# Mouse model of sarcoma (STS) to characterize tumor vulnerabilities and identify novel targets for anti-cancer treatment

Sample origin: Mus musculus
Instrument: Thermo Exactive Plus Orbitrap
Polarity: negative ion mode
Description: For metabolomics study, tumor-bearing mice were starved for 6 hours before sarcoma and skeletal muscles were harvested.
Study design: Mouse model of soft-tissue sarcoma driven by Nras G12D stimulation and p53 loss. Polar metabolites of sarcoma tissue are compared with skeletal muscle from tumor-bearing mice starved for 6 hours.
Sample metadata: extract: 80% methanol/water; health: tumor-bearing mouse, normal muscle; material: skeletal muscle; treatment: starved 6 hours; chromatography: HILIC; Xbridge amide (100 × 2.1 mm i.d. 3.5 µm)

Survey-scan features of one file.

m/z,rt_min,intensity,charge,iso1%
367.232,1.50,1.9e5,1,24
77.794,1.50,1.8e5,-,-
665.393,1.50,1.8e5,1,53
393.172,1.50,1.8e5,1,28
315.137,1.50,1.5e5,1,14
407.188,1.50,1.4e5,1,22
197.026,1.50,1.3e5,1,8
609.331,1.50,1.2e5,1,37
79.957,1.50,1.1e5,-,-
279.034,1.50,9.6e4,-,-
501.313,1.50,9.3e4,-,-
381.247,1.50,8.3e4,-,-
79.956,1.50,8.2e4,-,-
379.156,1.50,7.8e4,-,-
283.111,1.50,7.5e4,-,-
84.802,1.50,7.3e4,-,-
173.991,1.50,6.7e4,-,-
79.955,1.50,6.1e4,-,-
74.290,1.50,6.0e4,-,-
421.203,1.50,5.9e4,-,-
473.282,1.50,5.0e4,-,-
289.091,1.50,5.0e4,-,-
269.122,1.50,4.8e4,-,-
316.117,1.50,4.8e4,-,-
673.362,1.50,4.8e4,-,-
225.058,1.50,4.8e4,-,-
293.180,1.50,4.7e4,-,-
253.089,1.50,4.3e4,-,-
239.073,1.50,4.3e4,-,-
79.517,1.50,3.9e4,-,-
267.106,1.50,3.8e4,-,-
341.179,1.50,3.7e4,-,-
78.045,1.50,3.0e4,-,-
81.548,1.50,2.8e4,-,-
653.303,1.50,2.4e4,-,-
184.019,1.50,2.0e4,-,-
409.146,1.50,1.6e4,-,-
188.006,1.50,1.6e4,-,-
253.018,1.50,1.3e4,-,-
76.011,1.50,1.0e4,-,-
239.066,1.50,9.4e3,-,-
87.045,1.52,1.7e5,-,-
465.305,1.52,1.5e5,1,38
281.122,1.52,1.3e5,1,29
79.957,1.52,8.2e4,-,-
178.880,1.52,7.5e4,-,-
679.412,1.52,5.7e4,-,-
96.960,1.52,5.6e4,-,-
195.015,1.52,5.4e4,-,-
153.019,1.52,5.2e4,-,-
327.164,1.52,3.9e4,-,-
411.094,1.52,3.8e4,-,-
307.138,1.52,3.8e4,-,-
335.169,1.52,3.8e4,-,-
425.109,1.52,3.7e4,-,-
645.328,1.52,3.2e4,-,-
155.987,1.52,3.2e4,-,-
203.002,1.52,3.0e4,-,-
355.195,1.52,1.5e4,-,-
182.010,1.52,1.4e4,-,-
487.298,1.52,1.3e4,-,-
351.200,1.52,1.3e4,-,-
423.162,1.52,1.2e4,-,-
397.198,1.52,1.1e4,-,-
113.055,1.52,8.7e3,-,-
213.964,1.55,2.4e5,1,9
126.905,1.55,2.0e5,-,-
386.237,1.55,8.5e4,-,-
130.962,1.55,4.3e4,-,-
248.006,1.55,4.2e4,-,-
321.153,1.55,3.4e4,-,-
213.001,1.55,2.9e4,-,-
172.985,1.55,2.6e4,-,-
248.582,1.55,1.9e4,-,-
390.269,1.57,1.6e5,1,22
362.237,1.57,1.5e5,-,-
388.253,1.57,1.4e5,1,27
162.903,1.57,1.3e5,-,-
217.003,1.57,9.2e4,-,-
164.900,1.57,8.3e4,-,-
249.154,1.57,7.1e4,-,-
305.176,1.57,5.4e4,-,-
188.002,1.57,5.0e4,-,-
865.507,1.57,4.5e4,-,-
148.906,1.57,3.8e4,-,-
233.013,1.57,3.5e4,-,-
281.130,1.57,2.8e4,-,-
431.140,1.57,2.5e4,-,-
204.981,1.57,2.5e4,-,-
74.033,1.57,2.1e4,-,-
180.879,1.57,2.1e4,-,-
203.989,1.57,1.9e4,-,-
739.352,1.57,1.9e4,-,-
389.309,1.57,1.6e4,-,-
275.075,1.57,1.4e4,-,-
132.900,1.57,1.4e4,-,-
294.006,1.57,1.4e4,-,-
153.992,1.57,1.4e4,-,-
128.035,1.57,1.2e4,-,-
871.695,1.57,1.2e4,-,-
